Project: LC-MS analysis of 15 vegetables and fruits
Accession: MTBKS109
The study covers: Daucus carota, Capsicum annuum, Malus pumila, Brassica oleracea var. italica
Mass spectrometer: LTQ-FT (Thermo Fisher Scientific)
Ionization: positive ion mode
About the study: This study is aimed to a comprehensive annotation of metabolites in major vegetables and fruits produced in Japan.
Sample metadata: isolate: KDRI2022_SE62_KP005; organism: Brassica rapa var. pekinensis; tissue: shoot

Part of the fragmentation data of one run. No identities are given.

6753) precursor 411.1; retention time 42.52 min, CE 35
strong (>30%): 393.1
weak (<5%): 349.2 375.2

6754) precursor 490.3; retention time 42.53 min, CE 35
strong (>30%): 266.2 302.1 320.0 351.0 386.6 438.5 472.3 481.4
medium (5-30%): 269.3 338.8 361.3 390.3 440.3 458.4

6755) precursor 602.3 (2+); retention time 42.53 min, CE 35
strong (>30%): 406.1 579.7 593.7 594.3 648.4 798.3 912.2
medium (5-30%): 455.0 512.0 580.3 585.5 799.4 908.3 913.3

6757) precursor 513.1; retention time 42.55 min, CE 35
strong (>30%): 342.1 365.1
medium (5-30%): 281.8 340.1 343.1 366.2 504.3
weak (<5%): 354.6 437.3 467.2 468.1 469.4 501.1 503.4

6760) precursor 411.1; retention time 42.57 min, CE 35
strong (>30%): 393.1
medium (5-30%): 349.2
weak (<5%): 375.2

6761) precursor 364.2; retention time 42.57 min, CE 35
strong (>30%): 166.9 184.8 346.2
medium (5-30%): 120.9 123.0 329.1 346.8
weak (<5%): 138.9 257.0 301.1 318.2 319.1 328.4 357.8

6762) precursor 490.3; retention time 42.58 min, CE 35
strong (>30%): 243.2 302.4 314.9 320.1 353.4 355.7 373.0 387.3 426.2 429.2 438.8 472.2 476.8 481.9

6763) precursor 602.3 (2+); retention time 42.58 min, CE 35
strong (>30%): 406.2 579.7 593.9 798.2 912.2
medium (5-30%): 292.1 454.9 503.2 571.2 580.4 585.1 648.3 799.2 913.4

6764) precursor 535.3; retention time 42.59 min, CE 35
strong (>30%): 302.1 320.0 490.0
medium (5-30%): 237.3 261.3 373.3 455.0 473.1 474.1 481.5 487.3 499.0 517.1 522.7

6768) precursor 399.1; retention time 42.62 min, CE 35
strong (>30%): 236.9
medium (5-30%): 130.0 144.0 177.0 205.0
weak (<5%): 147.0 160.0 206.0 207.0 334.1 335.1 366.1 367.2 381.1

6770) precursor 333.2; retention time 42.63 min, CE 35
strong (>30%): 284.1 291.2
medium (5-30%): 301.2 302.2 316.1
weak (<5%): 248.2 259.1

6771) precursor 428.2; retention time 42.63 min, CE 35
strong (>30%): 411.1
weak (<5%): 185.0 263.2 266.3 384.2 393.1 409.5 418.6

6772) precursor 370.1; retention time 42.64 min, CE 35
strong (>30%): 207.1 208.1
medium (5-30%): 110.0 177.0 178.1 185.0 234.9 352.1 360.5 361.8
weak (<5%): 190.1 299.1 306.2 358.3

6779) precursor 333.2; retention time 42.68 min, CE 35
strong (>30%): 284.1 291.1
medium (5-30%): 301.1 302.1 316.1
weak (<5%): 248.3 259.1

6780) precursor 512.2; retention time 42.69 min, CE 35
strong (>30%): 365.2
medium (5-30%): 342.1 437.2
weak (<5%): 245.0 340.2 383.2 494.2

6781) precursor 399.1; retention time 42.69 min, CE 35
strong (>30%): 236.9
medium (5-30%): 129.9 144.1 177.1 205.0 207.0
weak (<5%): 146.9 159.9 206.1 335.1 368.0 381.2 382.2 386.8

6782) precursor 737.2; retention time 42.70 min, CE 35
strong (>30%): 206.9 277.0 369.0 421.1 575.0 583.2
medium (5-30%): 351.1 430.6 487.3 547.5 553.9 676.4 701.2 718.0

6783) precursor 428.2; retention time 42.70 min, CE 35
strong (>30%): 411.3
medium (5-30%): 410.6
weak (<5%): 235.0 246.2 263.0 296.9 307.1 308.2 313.9 347.9 393.2 409.1 419.3

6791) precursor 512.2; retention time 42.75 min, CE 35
strong (>30%): 365.2
medium (5-30%): 437.2
weak (<5%): 245.0 342.2 383.1 449.0 494.2

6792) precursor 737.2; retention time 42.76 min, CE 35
strong (>30%): 207.0 369.1 421.1 575.2 583.2
medium (5-30%): 277.1 351.2 403.1 413.1 547.2 574.6 635.2 701.2 718.4

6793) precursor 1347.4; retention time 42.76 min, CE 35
strong (>30%): 785.1 1310.2 1347.7

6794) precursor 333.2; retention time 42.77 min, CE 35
strong (>30%): 284.1 291.1
medium (5-30%): 301.1 302.0 316.1
weak (<5%): 248.2 259.2

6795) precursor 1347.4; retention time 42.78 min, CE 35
strong (>30%): 1051.0 1270.2

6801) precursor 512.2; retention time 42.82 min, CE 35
strong (>30%): 365.1
medium (5-30%): 437.3
weak (<5%): 245.0 383.1 494.2

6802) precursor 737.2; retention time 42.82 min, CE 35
strong (>30%): 207.1 369.1 421.0 575.1 583.2 719.3
medium (5-30%): 277.1 405.2 441.1 546.8 547.5 557.3 663.8 718.3

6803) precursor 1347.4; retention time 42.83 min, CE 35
strong (>30%): 953.5 1164.0 1285.5

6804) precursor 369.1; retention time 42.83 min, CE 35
strong (>30%): 177.0
medium (5-30%): 145.0 207.1
weak (<5%): 185.0 327.0 351.2

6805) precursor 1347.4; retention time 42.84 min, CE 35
strong (>30%): 1233.7 1282.7 1322.0 1324.7
medium (5-30%): 885.3 1224.8

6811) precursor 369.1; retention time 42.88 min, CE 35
strong (>30%): 176.9
medium (5-30%): 144.9 207.0
weak (<5%): 185.0 351.0 359.9

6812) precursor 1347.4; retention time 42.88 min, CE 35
strong (>30%): 875.6 1118.7 1216.3 1302.8 1304.4 1306.8

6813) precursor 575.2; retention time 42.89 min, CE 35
strong (>30%): 251.0 413.1
medium (5-30%): 219.0 395.0
weak (<5%): 177.0 528.9

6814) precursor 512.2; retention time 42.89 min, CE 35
strong (>30%): 365.3 366.3
medium (5-30%): 438.2
weak (<5%): 245.1 246.2 384.0 437.2 495.2 496.1

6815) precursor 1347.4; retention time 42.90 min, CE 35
strong (>30%): 409.2 980.1 1110.9 1123.5 1185.5 1317.3
medium (5-30%): 554.8 1319.8

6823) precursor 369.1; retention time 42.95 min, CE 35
strong (>30%): 176.9
medium (5-30%): 145.0 207.0
weak (<5%): 185.0 203.0 350.5 351.3

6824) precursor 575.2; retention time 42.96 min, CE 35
strong (>30%): 251.1 413.0
medium (5-30%): 177.0 219.0 395.1 529.1
weak (<5%): 268.9 530.2 557.1

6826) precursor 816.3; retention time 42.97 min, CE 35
strong (>30%): 605.1 685.7 722.2 737.0 749.4 795.0
medium (5-30%): 317.0 639.4 665.8 667.6 686.4 709.2 719.9 735.3

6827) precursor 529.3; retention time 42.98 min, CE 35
strong (>30%): 397.1
medium (5-30%): 246.0 284.0
weak (<5%): 229.1 256.1 369.2 397.9 416.2 511.2 512.3 517.3

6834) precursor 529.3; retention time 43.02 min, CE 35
strong (>30%): 397.1
medium (5-30%): 246.2 284.1
weak (<5%): 229.0 256.1 369.1 416.2 511.2 512.2

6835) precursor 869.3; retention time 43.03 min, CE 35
strong (>30%): 339.2 369.2 500.9
medium (5-30%): 350.9 610.6 684.7 706.9 745.9 763.7 772.8 788.7 822.5 850.4 851.3

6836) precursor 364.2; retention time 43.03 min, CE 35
strong (>30%): 167.0 184.9 346.3
medium (5-30%): 121.0 123.0 153.0 184.3 283.1 301.1 319.1 328.5 329.2 347.1 358.0

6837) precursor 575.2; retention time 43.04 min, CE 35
strong (>30%): 251.1 413.1 529.1
medium (5-30%): 177.0 219.0 395.0 530.1
weak (<5%): 171.0 397.1 440.8 531.2 539.0 556.4 557.3

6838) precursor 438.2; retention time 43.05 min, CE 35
strong (>30%): 239.0 421.1
medium (5-30%): 197.0 215.0 263.1 281.1 367.0 385.1
weak (<5%): 157.0 170.1 173.0 212.1 392.1 403.0

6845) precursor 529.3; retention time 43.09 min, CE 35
strong (>30%): 397.0
medium (5-30%): 246.1 284.0
weak (<5%): 256.1 369.2 416.2 511.2 512.0

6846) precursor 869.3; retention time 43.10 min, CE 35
strong (>30%): 339.1 369.0 500.9
medium (5-30%): 321.0 350.7 519.3 531.2 706.9 709.3 780.8 809.5 849.7
weak (<5%): 702.1 853.5

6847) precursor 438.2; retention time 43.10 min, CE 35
strong (>30%): 239.0 421.1
medium (5-30%): 197.0 215.0 263.1 281.1 367.0 385.2
weak (<5%): 157.0 173.0 212.1 403.0

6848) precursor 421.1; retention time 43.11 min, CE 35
strong (>30%): 215.0
medium (5-30%): 145.9 257.0 335.2 359.2 377.1 403.1
weak (<5%): 281.2 317.1

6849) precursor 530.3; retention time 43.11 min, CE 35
strong (>30%): 398.2
medium (5-30%): 246.1 247.1 284.0 285.1 397.3
weak (<5%): 256.9 370.1 416.3 417.2 512.1 512.9

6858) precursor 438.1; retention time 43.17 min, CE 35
strong (>30%): 239.0 421.1
medium (5-30%): 197.1 215.1 263.1 281.1 367.1 385.0
weak (<5%): 156.9 170.1 173.0 212.1 366.4 403.1

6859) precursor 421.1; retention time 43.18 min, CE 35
strong (>30%): 215.0
medium (5-30%): 146.0 257.1 335.1 359.1 377.2 403.1
weak (<5%): 281.1 385.1

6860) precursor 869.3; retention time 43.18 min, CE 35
strong (>30%): 369.1 501.1
medium (5-30%): 321.0 339.2 351.1 367.7 531.4 611.7 645.2 706.9 800.4 805.3 831.5 850.9

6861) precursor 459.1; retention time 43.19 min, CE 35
strong (>30%): 415.1
medium (5-30%): 201.0
weak (<5%): 231.0 287.1 360.2 361.2 373.1 429.0 440.2 441.3

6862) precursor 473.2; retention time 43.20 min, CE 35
strong (>30%): 297.2 428.9 455.1
medium (5-30%): 207.1 285.0 324.1 339.1 387.3 396.1 422.8 430.2 437.2 456.3 464.1

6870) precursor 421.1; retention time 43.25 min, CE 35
strong (>30%): 215.0 377.1
medium (5-30%): 145.9 257.1 335.1 359.1 403.1

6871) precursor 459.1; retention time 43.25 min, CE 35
strong (>30%): 415.1
medium (5-30%): 201.0 441.3
weak (<5%): 297.0 360.3 361.3 367.2 373.2 385.2 429.0 440.3

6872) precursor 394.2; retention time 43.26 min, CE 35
strong (>30%): 263.0
medium (5-30%): 235.1 376.1
weak (<5%): 330.9

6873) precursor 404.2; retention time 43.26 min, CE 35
strong (>30%): 369.1
medium (5-30%): 193.0 210.9
weak (<5%): 351.2 386.1 386.9

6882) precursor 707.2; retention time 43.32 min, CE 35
strong (>30%): 206.9 369.1 443.3 572.4 663.1
medium (5-30%): 522.8 527.1 535.4 545.3 563.4 583.1 671.1 689.1 695.9

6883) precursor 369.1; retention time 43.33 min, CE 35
strong (>30%): 193.0 235.1
medium (5-30%): 136.9 141.0 177.0 187.0 197.0 207.1 215.0 277.0 305.1 333.1 351.1
weak (<5%): 233.1

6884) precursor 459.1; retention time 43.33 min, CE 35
strong (>30%): 415.1
medium (5-30%): 201.0
weak (<5%): 210.9 287.2 360.2 361.2 373.1 429.2 441.1

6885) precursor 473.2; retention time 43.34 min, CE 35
strong (>30%): 207.1 446.0 456.1
medium (5-30%): 161.0 222.2 226.9 268.2 324.1 342.1 349.6 376.0 387.8 457.5 465.1

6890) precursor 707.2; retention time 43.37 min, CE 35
strong (>30%): 207.0 369.0 572.4 583.0
medium (5-30%): 339.1 351.2 443.2 489.2 522.9 544.8 577.6 663.3 688.2 696.6

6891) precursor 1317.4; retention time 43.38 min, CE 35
strong (>30%): 1306.0
medium (5-30%): 575.5 1279.3

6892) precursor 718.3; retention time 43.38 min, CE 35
strong (>30%): 434.2 452.2 470.2 700.2
medium (5-30%): 345.2 416.2 628.3 646.2 664.2 682.3
weak (<5%): 313.1 388.1 417.0 665.1

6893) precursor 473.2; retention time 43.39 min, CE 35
strong (>30%): 208.0 343.3 384.2 456.3 465.7
medium (5-30%): 207.0 268.1 294.1 399.5 412.4 420.2 455.7 462.3 464.8

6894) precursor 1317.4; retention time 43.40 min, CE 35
strong (>30%): 854.5 908.4 1155.3

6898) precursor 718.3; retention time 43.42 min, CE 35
strong (>30%): 434.2 452.2 470.1 700.2
medium (5-30%): 345.2 416.2 646.2 664.2 682.2
weak (<5%): 313.1 406.2 417.1 435.3 628.2

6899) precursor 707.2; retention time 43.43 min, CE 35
strong (>30%): 207.0 369.1 421.2 545.1 671.2 688.3
medium (5-30%): 339.0 443.1 572.7 583.3 592.6 606.1 629.2 689.1

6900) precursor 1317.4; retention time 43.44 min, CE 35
strong (>30%): 517.6 676.1 1176.3 1269.3
medium (5-30%): 931.5 1071.7

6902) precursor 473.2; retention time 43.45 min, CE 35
strong (>30%): 207.2 268.2 304.1 324.8 420.6 430.4 456.0 465.0
medium (5-30%): 226.1 324.2 385.1 431.1 438.0 453.9

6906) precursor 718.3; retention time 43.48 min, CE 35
strong (>30%): 434.2 452.1 470.1 682.3 700.2
medium (5-30%): 345.2 416.2 417.1 646.2 664.2
weak (<5%): 313.2 360.3 388.2 628.3

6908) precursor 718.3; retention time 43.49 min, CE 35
strong (>30%): 434.2 435.2 452.1 453.2 470.1 700.2 701.2
medium (5-30%): 417.2 471.1 647.3 664.2 665.2 682.2 683.2

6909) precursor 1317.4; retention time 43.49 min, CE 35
strong (>30%): 706.7 970.5 1021.0 1050.5 1240.3
medium (5-30%): 471.3 787.5 1137.2

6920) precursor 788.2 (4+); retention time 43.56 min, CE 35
strong (>30%): 723.9 729.8 908.0
medium (5-30%): 429.2 662.9 690.8 696.6 758.4 839.7 842.8 963.5 964.5 994.4 1094.3

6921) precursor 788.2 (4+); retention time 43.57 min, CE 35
strong (>30%): 724.0 730.0 908.1
medium (5-30%): 429.3 690.9 737.1 758.5 839.9 842.7 844.5 963.4 964.3 1094.3
weak (<5%): 663.3

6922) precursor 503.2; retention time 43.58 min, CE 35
strong (>30%): 311.2 323.2 485.2
medium (5-30%): 147.1 160.8 165.7 215.1 341.0 371.4 398.5 416.3 459.5 462.3 486.4

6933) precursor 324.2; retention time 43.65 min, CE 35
strong (>30%): 268.1
weak (<5%): 212.1 306.2

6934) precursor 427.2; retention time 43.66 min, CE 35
strong (>30%): 265.2
medium (5-30%): 338.3 367.2 409.3
weak (<5%): 233.9 247.1 262.0 266.1 307.2 337.4 353.1 383.2 405.7

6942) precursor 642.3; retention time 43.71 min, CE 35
strong (>30%): 376.3 445.2 462.6 495.2 527.2 598.9 623.7 624.4 632.8
medium (5-30%): 463.3 526.4 543.4 586.1 595.3

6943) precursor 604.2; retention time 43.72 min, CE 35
strong (>30%): 281.1 428.1 586.2
medium (5-30%): 263.1 410.2 439.1 457.1
weak (<5%): 189.0 207.0 253.0 342.6 365.0 421.1 496.1

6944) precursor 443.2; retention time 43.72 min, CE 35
strong (>30%): 281.0
medium (5-30%): 362.0 369.7 399.2 425.3 434.2
weak (<5%): 205.1 212.0 249.4 263.2 329.4 383.3 386.4 428.5

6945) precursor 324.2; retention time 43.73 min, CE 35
strong (>30%): 268.1
weak (<5%): 212.1

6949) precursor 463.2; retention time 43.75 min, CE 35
strong (>30%): 445.1
medium (5-30%): 334.1 370.9 375.2 404.8 427.2 430.4 433.2 434.3 436.7 446.5 453.9 454.8
weak (<5%): 381.5

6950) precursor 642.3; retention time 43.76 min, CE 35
strong (>30%): 463.0 526.2 527.3 624.2
medium (5-30%): 284.0 445.0 480.2 501.2 566.2 576.9 580.0 596.0 597.4 612.1

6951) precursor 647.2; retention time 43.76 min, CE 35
strong (>30%): 485.3 572.2
medium (5-30%): 361.1 419.2 486.3 543.1 573.3 617.3
weak (<5%): 484.2 554.2 574.3 585.3 612.0 629.1

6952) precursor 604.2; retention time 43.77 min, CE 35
strong (>30%): 428.0 586.1
medium (5-30%): 263.1 281.1 410.1 457.1
weak (<5%): 188.7 253.2 421.2 438.4 439.1 561.1 568.2 595.6

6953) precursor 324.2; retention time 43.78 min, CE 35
strong (>30%): 268.1
weak (<5%): 212.1 306.2

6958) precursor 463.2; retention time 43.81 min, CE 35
strong (>30%): 445.2
medium (5-30%): 194.7 227.1 269.2 280.3 334.2 350.3 353.0 357.2 371.0 399.9 417.3 453.5 454.6

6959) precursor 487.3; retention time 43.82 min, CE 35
strong (>30%): 177.0 427.3 470.3
medium (5-30%): 137.0 144.9 157.0 180.9 247.2 290.1 428.3 445.2 469.1
weak (<5%): 162.9 471.3

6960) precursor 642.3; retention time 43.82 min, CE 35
strong (>30%): 462.6 526.1 527.3 624.3
medium (5-30%): 284.2 494.8 528.2 552.6 560.3 577.0 581.0 598.4 623.5 625.4

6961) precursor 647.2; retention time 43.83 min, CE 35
strong (>30%): 485.2 572.2 573.2
medium (5-30%): 419.1 486.1 526.0 543.2 554.2 556.8 571.6 585.4 617.3
weak (<5%): 455.2 491.5

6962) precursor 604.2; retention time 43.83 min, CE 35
strong (>30%): 428.1 586.1
medium (5-30%): 263.1 281.2 410.1 439.3 457.0
weak (<5%): 337.0 365.0 421.4 441.3 442.2 458.1 595.7
